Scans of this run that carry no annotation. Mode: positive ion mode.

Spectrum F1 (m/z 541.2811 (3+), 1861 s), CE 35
737.4548 / 28, 736.5297 / 999, 680.0165 / 47, 525.6785 / 63, 509.6635 / 100, 497.8117 / 26, 491.3578 / 101

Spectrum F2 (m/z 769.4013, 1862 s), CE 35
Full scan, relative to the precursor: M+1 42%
759.8078 / 93, 751.3094 / 999, 736.5316 / 131, 733.2531 / 379, 725.4986 / 71, 697.1582 / 129, 695.1233 / 129, 685.8575 / 56, 670.2603 / 126, 656.4700 / 50,
607.3769 / 831, 589.1598 / 102, 579.2391 / 50, 571.2885 / 86, 556.4009 / 67, 555.2542 / 134, 549.0873 / 73, 547.5805 / 62, 539.2798 / 84, 515.2772 / 66,
467.3804 / 87, 465.2308 / 139, 463.2986 / 257, 413.3951 / 169, 411.4696 / 131, 377.3741 / 91, 359.1594 / 47, 353.2570 / 50, 340.3078 / 60, 303.1530 / 112,
281.1330 / 48, 278.9949 / 52, 275.1359 / 87, 271.1937 / 113, 269.2014 / 71, 267.1923 / 88

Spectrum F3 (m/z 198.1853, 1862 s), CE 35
181.2132 / 40, 170.0932 / 21, 163.1284 / 213, 139.1501 / 80, 125.1571 / 183, 107.0928 / 422, 102.0403 / 38, 93.1183 / 388, 90.9789 / 28, 85.0222 / 36,
83.0626 / 999, 81.1132 / 401, 79.0956 / 224, 69.0613 / 429

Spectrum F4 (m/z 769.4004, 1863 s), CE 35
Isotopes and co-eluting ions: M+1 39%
751.2123 / 999, 733.2685 / 399, 715.3372 / 83, 709.1826 / 48, 703.4865 / 46, 697.7909 / 47, 696.9280 / 78, 691.5724 / 49, 687.3875 / 83, 686.7222 / 78,
656.3591 / 97, 638.2576 / 67, 607.3776 / 524, 605.1608 / 93, 601.3017 / 45, 597.0800 / 49, 589.3289 / 146, 572.0002 / 70, 571.3434 / 109, 557.2584 / 75,
543.4918 / 87, 507.6176 / 58, 493.7955 / 61, 485.5419 / 62, 483.2660 / 47, 471.5432 / 77, 463.4649 / 159, 447.6514 / 47, 445.4307 / 90, 441.1414 / 54,
413.4240 / 105, 395.2262 / 69, 377.1270 / 49, 367.1299 / 82, 285.3485 / 79, 253.2901 / 53

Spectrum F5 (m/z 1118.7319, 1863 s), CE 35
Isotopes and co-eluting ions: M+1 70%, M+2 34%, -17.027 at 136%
1100.3967 / 999, 1090.0493 / 460, 1087.3046 / 803, 1082.3010 / 859, 1064.7030 / 161, 1002.4050 / 230, 986.6328 / 507, 872.0057 / 469, 844.7168 / 92, 809.3052 / 206,
790.5714 / 679, 751.3544 / 302, 696.5671 / 389

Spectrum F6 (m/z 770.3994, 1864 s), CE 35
752.3292 / 999, 734.2676 / 619, 716.5314 / 114, 711.5579 / 27, 710.1512 / 40, 709.2363 / 28, 698.3255 / 29, 685.1492 / 42, 680.3415 / 26, 665.5231 / 155,
628.7832 / 132, 611.6452 / 59, 608.5494 / 544, 599.8235 / 24, 596.4092 / 66, 590.5324 / 39, 577.2331 / 105, 572.4606 / 271, 567.1883 / 76, 558.3983 / 47,
542.2808 / 127, 540.2175 / 33, 513.4176 / 68, 491.3156 / 104, 487.5018 / 32, 484.2612 / 49, 473.4408 / 123, 463.8315 / 318, 444.7456 / 49, 438.3840 / 127,
434.4000 / 36, 393.4319 / 40, 357.0268 / 34, 321.1244 / 22, 316.3716 / 21, 241.2603 / 60

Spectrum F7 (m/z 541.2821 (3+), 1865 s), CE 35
736.5005 / 999, 680.0491 / 53, 626.2656 / 20, 525.6949 / 47, 509.6829 / 90, 497.8264 / 37, 491.3257 / 124

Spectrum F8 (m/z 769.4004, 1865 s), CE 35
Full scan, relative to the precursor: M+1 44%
751.3709 / 999, 750.4670 / 109, 737.3655 / 83, 733.1699 / 595, 725.3318 / 141, 715.3029 / 244, 708.9667 / 68, 697.1901 / 79, 694.9006 / 386, 671.1706 / 197,
664.7359 / 80, 655.5508 / 198, 629.2452 / 123, 628.5302 / 103, 607.3162 / 909, 589.3686 / 76, 573.3832 / 51, 571.3664 / 167, 479.2505 / 159, 465.3301 / 86,
463.4471 / 110, 445.3594 / 177, 429.2601 / 66, 423.7359 / 51, 422.1968 / 91, 397.1163 / 74, 395.1287 / 54, 389.1954 / 81, 385.3835 / 67, 377.2568 / 94,
321.2073 / 80, 279.0087 / 67, 270.9029 / 49, 269.3347 / 91, 267.2897 / 272, 246.9793 / 58

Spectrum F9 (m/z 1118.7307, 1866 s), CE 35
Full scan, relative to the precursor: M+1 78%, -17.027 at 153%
1085.9419 / 345, 1082.5706 / 214, 1069.5510 / 372, 1058.2368 / 738, 956.5050 / 670, 944.6674 / 254, 877.7723 / 288, 681.4225 / 999, 607.2614 / 842, 595.6292 / 466

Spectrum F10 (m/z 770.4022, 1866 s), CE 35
752.3130 / 999, 750.0294 / 86, 734.3969 / 182, 725.9417 / 273, 716.6732 / 96, 700.6436 / 141, 695.7578 / 181, 689.4395 / 127, 688.1425 / 141, 626.5604 / 93,
619.8995 / 145, 614.3630 / 95, 611.1225 / 89, 610.2007 / 144, 608.3975 / 503, 607.4620 / 754, 590.3088 / 346, 557.4062 / 93, 540.5951 / 101, 538.2209 / 85,
488.3287 / 130, 484.1192 / 282, 483.3497 / 77, 481.4689 / 80, 466.9985 / 146, 463.1744 / 265, 454.7823 / 115, 445.4276 / 133, 395.4006 / 145, 391.1700 / 112,
385.2424 / 186, 379.3767 / 84, 357.1252 / 84, 302.2448 / 119, 267.1487 / 360, 251.1952 / 170

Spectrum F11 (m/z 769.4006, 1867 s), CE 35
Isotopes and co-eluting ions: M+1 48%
751.2143 / 999, 737.2945 / 70, 733.1029 / 120, 725.2319 / 98, 715.2631 / 118, 685.5302 / 59, 681.7955 / 58, 679.4174 / 46, 677.2827 / 80, 653.1287 / 57,
627.3193 / 42, 625.2709 / 36, 607.2802 / 386, 589.1191 / 119, 571.2783 / 204, 559.6617 / 133, 557.4294 / 71, 553.4161 / 66, 548.9016 / 96, 543.3111 / 46,
538.8872 / 60, 537.2506 / 31, 525.2465 / 52, 463.3974 / 127, 447.1288 / 78, 445.7660 / 40, 429.2086 / 68, 393.1934 / 91, 379.3777 / 70, 377.3449 / 69,
339.2016 / 114, 303.1442 / 36, 285.2971 / 104, 275.3366 / 44, 269.1967 / 47, 267.1973 / 61

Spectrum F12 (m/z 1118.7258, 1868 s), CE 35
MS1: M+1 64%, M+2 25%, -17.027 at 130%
1000.4227 / 999, 982.5400 / 535, 956.4941 / 846, 928.2861 / 377, 874.4230 / 472, 565.3171 / 163

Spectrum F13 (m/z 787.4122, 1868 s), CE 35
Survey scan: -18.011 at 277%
769.7369 / 999, 768.7028 / 754, 755.4863 / 473, 751.5591 / 92, 741.2189 / 230, 737.1004 / 846, 726.6105 / 563, 725.0109 / 120, 689.2073 / 184, 644.7766 / 78,
611.1700 / 707, 605.6109 / 237, 602.2563 / 85, 561.2708 / 438, 543.7358 / 211, 521.4608 / 746, 515.3019 / 98, 495.1451 / 397, 493.5583 / 156, 488.4702 / 478,
427.3587 / 165, 347.1205 / 72

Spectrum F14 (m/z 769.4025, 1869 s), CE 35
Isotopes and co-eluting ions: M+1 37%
751.4332 / 999, 750.6497 / 130, 737.2241 / 48, 733.2681 / 211, 715.1631 / 53, 710.6617 / 67, 705.0172 / 52, 695.3493 / 65, 656.5906 / 35, 625.1974 / 40,
623.4379 / 48, 607.2950 / 330, 589.2452 / 179, 573.3680 / 47, 571.3602 / 57, 537.2940 / 38, 533.3226 / 35, 517.1615 / 41, 513.4178 / 45, 487.1502 / 47,
485.4911 / 26, 481.0420 / 37, 463.2311 / 72, 445.3233 / 40, 427.3747 / 39, 413.3268 / 34, 411.2782 / 66, 371.2527 / 45, 353.2731 / 31, 347.3932 / 36,
337.2581 / 47, 286.2101 / 29, 275.3343 / 28, 271.8654 / 71, 269.2355 / 32, 267.2082 / 80

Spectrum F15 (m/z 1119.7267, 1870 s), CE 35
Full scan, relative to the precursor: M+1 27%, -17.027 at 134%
1101.1642 / 297, 1083.4231 / 75, 1075.0571 / 330, 1073.7546 / 999, 991.2815 / 591, 957.4318 / 201, 858.9203 / 683, 811.4211 / 82, 801.0619 / 809, 651.4709 / 192,
632.6320 / 262

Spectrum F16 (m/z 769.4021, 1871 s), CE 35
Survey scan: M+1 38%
752.1657 / 31, 751.3766 / 999, 746.4108 / 44, 737.0508 / 71, 733.2333 / 264, 725.4720 / 55, 724.6154 / 65, 715.4809 / 125, 704.8000 / 54, 702.3793 / 53,
667.0233 / 38, 639.6772 / 62, 628.6538 / 31, 607.4205 / 259, 606.8143 / 65, 589.3955 / 75, 575.6329 / 34, 573.5043 / 33, 571.4655 / 88, 555.2972 / 30,
538.8004 / 62, 525.0505 / 28, 481.2786 / 92, 463.4395 / 62, 445.2675 / 110, 413.0847 / 33, 397.0598 / 41, 393.1754 / 56, 389.0269 / 30, 385.1169 / 30,
376.9351 / 32, 359.3234 / 41, 357.1059 / 35, 321.3100 / 84, 303.3033 / 55, 267.2319 / 48

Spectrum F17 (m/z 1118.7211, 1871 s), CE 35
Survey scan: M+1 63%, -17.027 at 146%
1100.7347 / 860, 956.8099 / 999, 938.2649 / 253, 623.3260 / 257, 452.0520 / 144

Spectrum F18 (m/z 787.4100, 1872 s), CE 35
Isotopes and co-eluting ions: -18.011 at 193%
769.2689 / 999, 766.7881 / 137, 755.4561 / 249, 730.8251 / 67, 699.2159 / 165, 689.2568 / 139, 645.7502 / 190, 625.3030 / 88, 612.7449 / 444, 598.5132 / 178,
597.2363 / 208, 589.3704 / 73, 527.4041 / 79, 508.1125 / 141, 443.3265 / 176, 430.4125 / 328, 289.2252 / 319, 255.2716 / 183

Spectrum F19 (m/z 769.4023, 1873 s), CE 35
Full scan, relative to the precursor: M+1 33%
751.4895 / 999, 750.8643 / 61, 733.2363 / 228, 715.7831 / 50, 715.0447 / 74, 687.4836 / 62, 685.7555 / 97, 672.6785 / 59, 662.9604 / 38, 649.3430 / 36,
641.3694 / 76, 638.4977 / 79, 628.3771 / 82, 607.3860 / 646, 605.3036 / 34, 589.4020 / 175, 571.4839 / 168, 553.1182 / 75, 545.6367 / 65, 543.0943 / 57,
529.3540 / 134, 523.6165 / 36, 497.1115 / 54, 482.3007 / 41, 463.3722 / 267, 449.2803 / 36, 445.0202 / 48, 413.2998 / 36, 411.3280 / 42, 395.2260 / 51,
377.3690 / 39, 305.0708 / 50, 285.1456 / 47, 267.1956 / 83, 253.1811 / 68, 248.8133 / 45

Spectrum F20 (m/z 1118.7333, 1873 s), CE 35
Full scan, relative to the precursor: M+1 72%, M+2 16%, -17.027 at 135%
1064.3110 / 800, 956.2371 / 999, 864.5149 / 379, 809.7069 / 143, 609.9960 / 128, 500.0830 / 410

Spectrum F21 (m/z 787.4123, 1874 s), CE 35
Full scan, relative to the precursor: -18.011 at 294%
769.5475 / 964, 767.1939 / 338, 755.1308 / 911, 743.0417 / 544, 736.7859 / 652, 731.6174 / 175, 717.0627 / 881, 714.1176 / 328, 705.9669 / 318, 700.2335 / 289,
696.5821 / 404, 676.9409 / 175, 646.4691 / 126, 644.0826 / 117, 623.6689 / 298, 614.9570 / 681, 611.4516 / 662, 607.5384 / 208, 579.8939 / 114, 550.6976 / 126,
541.0409 / 500, 527.6833 / 667, 499.1766 / 526, 483.2079 / 643, 473.7832 / 999

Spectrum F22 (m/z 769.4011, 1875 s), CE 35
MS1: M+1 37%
751.2040 / 999, 742.1902 / 50, 733.2926 / 202, 726.1066 / 46, 715.3809 / 146, 697.2712 / 37, 695.3029 / 60, 673.0042 / 37, 664.9188 / 47, 661.3503 / 41,
626.3702 / 30, 607.2390 / 465, 589.3435 / 150, 571.3934 / 140, 556.9162 / 28, 555.0273 / 60, 554.0007 / 66, 551.3176 / 38, 539.3765 / 31, 533.2654 / 88,
525.3557 / 80, 483.2894 / 38, 471.3361 / 28, 467.1595 / 29, 465.3693 / 35, 463.3198 / 189, 443.4853 / 49, 418.9915 / 29, 399.3643 / 30, 395.3318 / 77,
377.3105 / 57, 359.3047 / 57, 339.2294 / 50, 321.0550 / 32, 267.0837 / 133, 237.0009 / 37

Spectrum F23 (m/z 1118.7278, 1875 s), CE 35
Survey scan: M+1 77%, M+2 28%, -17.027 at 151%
972.1355 / 601, 956.5298 / 999, 938.2629 / 374, 919.5002 / 788, 776.7242 / 145, 706.0596 / 146, 663.5025 / 610

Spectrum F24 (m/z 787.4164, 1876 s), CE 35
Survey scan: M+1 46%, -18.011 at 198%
769.5720 / 973, 744.0552 / 156, 740.9516 / 62, 716.3973 / 156, 715.3098 / 47, 710.3361 / 145, 708.2164 / 76, 706.1874 / 999, 689.5142 / 165, 681.4260 / 281,
657.9663 / 556, 645.6467 / 279, 625.3211 / 186, 601.5616 / 208, 599.7081 / 116, 580.3293 / 47, 543.3881 / 271, 529.1998 / 409, 508.4938 / 96, 499.1364 / 165,
485.2490 / 361, 479.4242 / 138, 395.1297 / 47, 382.2845 / 143, 374.1962 / 257, 370.2841 / 400, 355.2812 / 62, 324.7435 / 253, 312.1109 / 88

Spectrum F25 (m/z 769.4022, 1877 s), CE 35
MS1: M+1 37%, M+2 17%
751.3222 / 999, 733.3661 / 320, 728.2369 / 67, 715.3818 / 173, 697.3510 / 59, 694.8948 / 61, 690.0424 / 142, 659.3742 / 45, 651.8105 / 46, 627.5274 / 55,
607.3660 / 505, 606.7259 / 99, 603.8386 / 56, 596.4630 / 53, 589.4658 / 100, 571.5743 / 56, 562.5815 / 105, 556.9607 / 89, 554.8773 / 55, 529.6332 / 49,
499.5997 / 62, 497.4877 / 87, 463.4634 / 372, 445.3710 / 129, 413.3535 / 116, 389.3600 / 52, 377.2290 / 96, 365.3889 / 86, 343.3120 / 55, 339.3835 / 103,
333.1364 / 53, 321.2592 / 49, 269.1638 / 92, 267.2904 / 183, 256.9635 / 64, 224.9258 / 53

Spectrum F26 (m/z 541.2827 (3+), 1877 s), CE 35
737.3843 / 84, 736.5567 / 999, 680.0355 / 37, 626.3013 / 21, 582.6170 / 22, 525.7990 / 36, 509.6639 / 96, 497.8537 / 39, 491.3674 / 147, 482.0623 / 31

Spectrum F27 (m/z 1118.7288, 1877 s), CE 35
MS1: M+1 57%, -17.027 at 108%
1072.6217 / 299, 1007.3701 / 368, 956.4222 / 875, 936.1433 / 377, 920.3160 / 999, 888.1918 / 624, 875.6176 / 772, 852.2395 / 295, 809.5531 / 138, 620.5885 / 177,
570.9612 / 288, 456.4991 / 134, 398.6605 / 153

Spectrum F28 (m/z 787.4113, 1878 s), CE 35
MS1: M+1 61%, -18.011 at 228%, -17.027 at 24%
776.0129 / 909, 769.3469 / 198, 743.0079 / 278, 682.8939 / 200, 670.5025 / 414, 646.4206 / 581, 622.9245 / 566, 616.6414 / 541, 612.3959 / 999, 611.0805 / 706,
593.1201 / 717, 575.1955 / 361, 561.3953 / 788, 559.2612 / 484, 519.2449 / 719, 515.1854 / 500, 456.1204 / 246, 408.9200 / 314, 360.2829 / 379, 305.1705 / 254,
300.2742 / 242

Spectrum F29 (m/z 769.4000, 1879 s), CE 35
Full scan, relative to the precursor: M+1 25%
751.2375 / 999, 733.3259 / 361, 715.3083 / 41, 697.2516 / 47, 696.2205 / 56, 677.3370 / 82, 639.1617 / 32, 633.2776 / 88, 625.3781 / 34, 607.3990 / 870,
589.3793 / 87, 571.2601 / 128, 561.3261 / 39, 554.2432 / 45, 553.3430 / 68, 543.4587 / 48, 537.3768 / 48, 533.4564 / 36, 531.4977 / 32, 507.2655 / 40,
487.3484 / 34, 483.1374 / 53, 480.3823 / 57, 463.3680 / 352, 457.2764 / 41, 445.2128 / 32, 443.6798 / 35, 427.4399 / 52, 424.7477 / 30, 395.4174 / 96,
389.4132 / 57, 339.3337 / 146, 285.2135 / 143, 269.3285 / 62, 267.2740 / 62, 261.0880 / 69

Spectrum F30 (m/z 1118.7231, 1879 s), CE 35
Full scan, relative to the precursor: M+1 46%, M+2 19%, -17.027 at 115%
1100.2217 / 999, 1071.0339 / 366, 1012.8977 / 446, 998.9982 / 344, 956.6244 / 403, 937.9971 / 225, 926.5067 / 161, 902.7212 / 360, 820.3014 / 180, 723.6434 / 988,
721.3835 / 355

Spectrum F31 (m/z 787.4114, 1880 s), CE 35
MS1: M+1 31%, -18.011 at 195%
770.4799 / 129, 769.1998 / 999, 766.3187 / 110, 743.0799 / 277, 741.0875 / 111, 728.4233 / 133, 724.6997 / 390, 719.4028 / 63, 699.2499 / 296, 680.5541 / 218,
658.2141 / 588, 650.0344 / 906, 646.3610 / 525, 643.4554 / 353, 625.2921 / 67, 620.6165 / 205, 612.3124 / 490, 611.3544 / 438, 588.9405 / 373, 577.4156 / 69,
573.0494 / 285, 569.3046 / 104, 559.5283 / 316, 547.6552 / 86, 484.2183 / 143, 478.6808 / 302, 464.0986 / 233, 463.1588 / 163, 461.2170 / 94, 429.0828 / 68,
425.1898 / 265, 413.1922 / 218, 344.4081 / 359, 331.3580 / 86, 308.0443 / 303, 278.1589 / 138

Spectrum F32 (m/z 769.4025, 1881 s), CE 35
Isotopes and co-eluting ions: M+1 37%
751.2134 / 999, 733.3212 / 120, 719.8388 / 37, 715.3660 / 40, 707.7971 / 27, 678.8073 / 64, 625.3759 / 46, 607.3657 / 500, 589.4238 / 169, 581.1500 / 34,
573.2892 / 41, 571.3624 / 154, 557.2802 / 48, 553.3795 / 50, 551.3683 / 31, 533.1735 / 39, 525.3433 / 43, 503.0424 / 45, 473.3538 / 31, 463.2868 / 259,
441.3565 / 30, 425.2310 / 51, 421.2265 / 38, 413.2393 / 61, 407.3332 / 33, 405.2980 / 57, 395.1267 / 41, 376.9071 / 52, 359.0386 / 77, 341.3053 / 30,
334.9072 / 52, 295.3297 / 28, 285.1868 / 29, 273.2441 / 67, 267.0190 / 55, 253.0664 / 81

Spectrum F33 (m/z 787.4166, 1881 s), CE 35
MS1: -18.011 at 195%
777.9534 / 539, 769.4216 / 321, 767.9017 / 68, 762.3204 / 346, 755.5391 / 999, 751.2728 / 110, 749.3596 / 463, 747.1675 / 85, 718.2233 / 685, 715.8485 / 238,
713.2858 / 546, 706.0890 / 225, 702.7312 / 388, 679.8973 / 512, 669.9786 / 67, 656.8746 / 445, 650.4456 / 734, 649.4906 / 255, 625.3316 / 332, 623.4377 / 119,
607.2289 / 504, 597.5419 / 206, 581.3752 / 814, 575.3455 / 458, 574.2133 / 291, 499.5491 / 436, 497.4382 / 161, 483.3411 / 458, 481.2406 / 274, 447.4979 / 297,
434.2798 / 153, 421.1157 / 368, 408.1614 / 123, 367.1921 / 334, 311.1014 / 531

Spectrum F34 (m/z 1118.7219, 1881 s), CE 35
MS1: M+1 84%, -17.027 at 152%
1100.4075 / 242, 1074.7424 / 141, 1004.2822 / 583, 986.2678 / 392, 956.1902 / 430, 842.6399 / 999, 837.4949 / 85, 823.0732 / 227, 795.4611 / 264, 793.2090 / 466,
776.6578 / 130, 600.6646 / 830

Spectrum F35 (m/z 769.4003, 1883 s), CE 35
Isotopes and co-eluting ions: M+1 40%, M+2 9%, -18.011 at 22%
752.6125 / 37, 751.3177 / 999, 733.4666 / 191, 732.8232 / 33, 723.3690 / 25, 715.2275 / 89, 695.2874 / 72, 665.4404 / 27, 635.3236 / 35, 628.5900 / 25,
625.3904 / 50, 609.6994 / 27, 607.1912 / 403, 590.2305 / 62, 589.2061 / 134, 577.2319 / 39, 573.2551 / 35, 571.4639 / 144, 569.6888 / 72, 553.2366 / 54,
543.4018 / 53, 477.5824 / 31, 463.3269 / 202, 445.3893 / 26, 439.1447 / 25, 427.0969 / 35, 413.1977 / 29, 377.3984 / 42, 367.2328 / 30, 339.1786 / 27,
321.2708 / 116, 317.3405 / 43, 299.3585 / 28, 297.2537 / 24, 285.1685 / 74, 275.2974 / 68

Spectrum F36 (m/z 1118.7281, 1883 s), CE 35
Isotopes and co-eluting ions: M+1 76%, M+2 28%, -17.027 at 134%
1100.4149 / 44, 1082.2908 / 177, 1020.5061 / 77, 956.1375 / 999, 827.5414 / 76, 794.1803 / 142

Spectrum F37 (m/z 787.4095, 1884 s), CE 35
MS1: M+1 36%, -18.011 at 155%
769.4078 / 663, 766.0109 / 266, 745.7177 / 154, 743.9868 / 133, 743.3747 / 331, 732.6364 / 545, 727.5365 / 99, 718.5507 / 751, 706.8024 / 132, 667.3488 / 724,
651.3099 / 296, 646.9628 / 401, 640.8492 / 591, 636.6249 / 77, 606.8222 / 175, 575.3945 / 506, 559.2194 / 999, 515.3130 / 497, 497.1205 / 110, 488.4132 / 301,
444.9121 / 93, 440.4125 / 297, 413.2396 / 754, 398.7909 / 291, 370.1141 / 247, 365.2357 / 229, 353.3200 / 128, 316.3560 / 358

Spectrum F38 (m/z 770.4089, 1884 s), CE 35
756.5215 / 125, 752.2267 / 999, 734.6750 / 128, 734.0587 / 305, 729.4418 / 158, 726.1971 / 127, 700.5134 / 107, 699.7099 / 128, 685.6046 / 191, 680.2151 / 93,
663.8314 / 88, 629.7295 / 132, 608.4338 / 233, 607.5582 / 95, 605.3020 / 110, 592.6395 / 83, 590.4300 / 248, 585.4418 / 92, 576.6297 / 102, 572.0679 / 111,
562.5504 / 106, 540.3654 / 101, 530.2245 / 132, 521.4578 / 143, 498.2092 / 73, 481.9149 / 131, 464.0977 / 269, 447.4660 / 138, 442.0555 / 121, 434.0089 / 76,
384.4509 / 141, 382.0823 / 98, 372.2880 / 77, 305.9869 / 232, 297.1925 / 316, 267.2793 / 77

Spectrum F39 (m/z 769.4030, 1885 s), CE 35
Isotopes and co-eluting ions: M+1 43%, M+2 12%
751.3631 / 999, 737.3813 / 63, 732.9791 / 89, 728.6475 / 115, 725.2800 / 49, 715.2230 / 104, 701.3365 / 54, 697.5298 / 57, 695.2880 / 88, 677.3600 / 40,
672.4914 / 79, 669.3613 / 60, 627.6768 / 50, 607.3337 / 567, 589.4614 / 73, 585.1993 / 42, 571.4246 / 139, 557.1909 / 38, 545.3237 / 72, 541.1626 / 53,
533.1968 / 53, 499.2457 / 49, 463.4083 / 231, 455.1429 / 61, 435.3091 / 58, 377.2850 / 48, 359.1905 / 88, 355.0542 / 50, 321.2993 / 43, 287.1750 / 50,
277.1921 / 59, 275.2590 / 42, 271.3004 / 62, 267.0518 / 80, 261.9236 / 81, 253.1373 / 66

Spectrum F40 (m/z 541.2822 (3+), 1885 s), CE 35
808.2739 / 25, 736.8858 / 681, 736.2800 / 999, 680.4639 / 37, 679.8265 / 50, 626.3752 / 30, 582.7993 / 28, 525.6533 / 86, 524.8958 / 25, 509.7987 / 161,
498.4366 / 26, 497.6794 / 39, 491.3077 / 232, 481.9786 / 30, 456.1297 / 24

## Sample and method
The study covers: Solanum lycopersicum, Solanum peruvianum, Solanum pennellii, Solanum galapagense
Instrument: LTQ-FT (Thermo Fisher Scientific)
This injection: organism: Solanum pennellii; cultivar: LA0716; tissue: fruit
Title: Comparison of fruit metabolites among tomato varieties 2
